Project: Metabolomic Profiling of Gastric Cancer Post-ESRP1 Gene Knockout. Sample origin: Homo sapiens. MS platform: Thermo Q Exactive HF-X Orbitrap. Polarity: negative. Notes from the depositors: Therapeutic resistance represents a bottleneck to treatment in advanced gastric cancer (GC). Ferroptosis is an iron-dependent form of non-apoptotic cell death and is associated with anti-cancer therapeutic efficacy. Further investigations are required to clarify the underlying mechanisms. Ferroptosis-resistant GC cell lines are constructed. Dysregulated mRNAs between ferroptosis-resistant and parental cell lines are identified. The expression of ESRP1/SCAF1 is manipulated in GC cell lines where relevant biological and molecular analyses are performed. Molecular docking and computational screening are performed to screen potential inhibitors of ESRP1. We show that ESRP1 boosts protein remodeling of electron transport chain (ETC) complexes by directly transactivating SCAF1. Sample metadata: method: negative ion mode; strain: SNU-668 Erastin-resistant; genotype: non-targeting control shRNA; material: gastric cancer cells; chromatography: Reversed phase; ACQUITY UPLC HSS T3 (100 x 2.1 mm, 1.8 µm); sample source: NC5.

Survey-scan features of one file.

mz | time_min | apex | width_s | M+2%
203.922 | 6.05 | 2.9e5 | 12 | -
94.942 | 6.05 | 2.8e5 | 5 | -
210.003 | 6.05 | 1.8e6 | 14 | -
206.789 | 6.05 | 1.2e6 | 18 | -
293.176 | 6.05 | 1.0e6 | 2 | -
185.865 | 6.05 | 6.5e5 | 17 | -
236.105 | 6.05 | 4.1e5 | 2 | -
283.110 | 6.05 | 4.0e5 | 3 | -
460.647 | 6.05 | 3.1e5 | 17 | -
351.218 | 6.05 | 3.0e5 | 6 | -
213.950 | 6.06 | 5.6e5 | 15 | -
187.133 | 6.07 | 6.0e5 | 5 | -
143.864 | 6.07 | 4.9e5 | 19 | -
209.930 | 6.07 | 3.0e5 | 4 | -
269.131 | 6.07 | 3.2e6 | 4 | -
355.194 | 6.07 | 2.3e6 | 7 | -
529.219 | 6.07 | 9.7e5 | 3 | -
474.300 | 6.07 | 7.7e5 | 2 | -
587.177 | 6.07 | 5.8e5 | 2 | -
487.234 | 6.07 | 5.3e5 | 2 | -
585.180 | 6.07 | 5.0e5 | 2 | -
603.152 | 6.07 | 4.3e5 | 3 | -
486.241 | 6.07 | 4.3e5 | 2 | -
554.241 | 6.07 | 3.7e5 | 2 | -
545.193 | 6.07 | 3.5e5 | 3 | -
343.212 | 6.07 | 3.3e5 | 7 | -
645.136 | 6.07 | 3.2e5 | 4 | -
661.110 | 6.07 | 2.9e5 | 3 | -
311.132 | 6.08 | 1.6e6 | 3 | -
527.222 | 6.08 | 1.4e6 | 3 | -
369.173 | 6.08 | 1.3e6 | 9 | -
410.298 | 6.08 | 1.1e6 | 3 | -
446.275 | 6.08 | 1.1e6 | 3 | -
479.292 | 6.08 | 9.9e5 | 2 | -
141.867 | 6.08 | 9.0e5 | 12 | -
191.854 | 6.08 | 8.2e5 | 25 | -
496.283 | 6.08 | 5.4e5 | 2 | -
315.254 | 6.08 | 5.4e5 | 3 | -
601.155 | 6.08 | 4.0e5 | 3 | -
259.815 | 6.08 | 3.9e5 | 4 | -
